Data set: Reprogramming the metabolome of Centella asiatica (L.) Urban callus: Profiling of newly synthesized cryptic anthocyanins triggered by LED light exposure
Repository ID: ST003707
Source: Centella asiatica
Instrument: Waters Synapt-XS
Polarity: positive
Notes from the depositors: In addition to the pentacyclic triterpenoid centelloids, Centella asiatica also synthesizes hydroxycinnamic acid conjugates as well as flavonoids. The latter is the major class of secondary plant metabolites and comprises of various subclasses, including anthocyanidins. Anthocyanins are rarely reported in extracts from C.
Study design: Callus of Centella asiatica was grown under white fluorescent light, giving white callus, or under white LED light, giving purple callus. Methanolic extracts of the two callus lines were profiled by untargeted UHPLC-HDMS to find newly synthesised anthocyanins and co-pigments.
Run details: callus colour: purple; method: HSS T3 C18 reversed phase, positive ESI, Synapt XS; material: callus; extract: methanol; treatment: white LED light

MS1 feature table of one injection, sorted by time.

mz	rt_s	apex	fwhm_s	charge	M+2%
842.369	631	4.4e2	1	-	-
843.405	631	2.6e2	1	-	-
177.070	631	2.6e2	3	-	-
548.243	631	2.3e2	3	-	-
553.335	631	5.7e2	3	-	-
425.261	632	6.1e2	3	1	-
791.344	632	2.9e2	3	-	-
415.187	632	2.0e2	2	-	-
575.320	632	2.9e2	5	-	-
351.116	632	2.8e2	3	-	-
619.448	632	2.0e2	3	-	-
501.195	632	2.5e2	1	-	-
193.068	632	4.5e2	2	-	-
445.190	632	3.8e2	2	1	-
280.125	632	2.5e2	2	-	-
468.286	632	2.2e2	2	-	-
792.343	632	2.0e2	3	-	-
636.478	632	2.3e2	3	-	-
224.148	633	3.2e2	3	-	-
359.275	633	2.4e2	3	-	-
553.344	634	3.0e2	1	-	-
370.131	634	2.3e2	1	-	-
194.135	634	2.3e2	6	-	-
171.166	634	5.9e2	5	-	-
573.313	634	2.4e2	1	1	-
200.007	635	2.0e2	5	-	-
331.237	635	5.0e2	2	-	-
429.265	635	2.5e2	3	-	-
636.474	636	2.7e2	2	-	-
339.117	636	2.6e2	2	-	-
325.135	636	4.7e2	3	-	-
280.126	636	2.9e2	2	-	-
428.171	636	2.0e2	3	-	-
343.150	636	3.9e2	3	-	-
309.106	637	4.5e2	2	-	-
1175.477	637	2.8e2	2	1	-
321.104	637	3.0e2	5	-	-
517.215	637	2.8e2	2	-	-
308.098	637	2.3e2	2	-	-
471.176	637	2.1e2	1	-	-
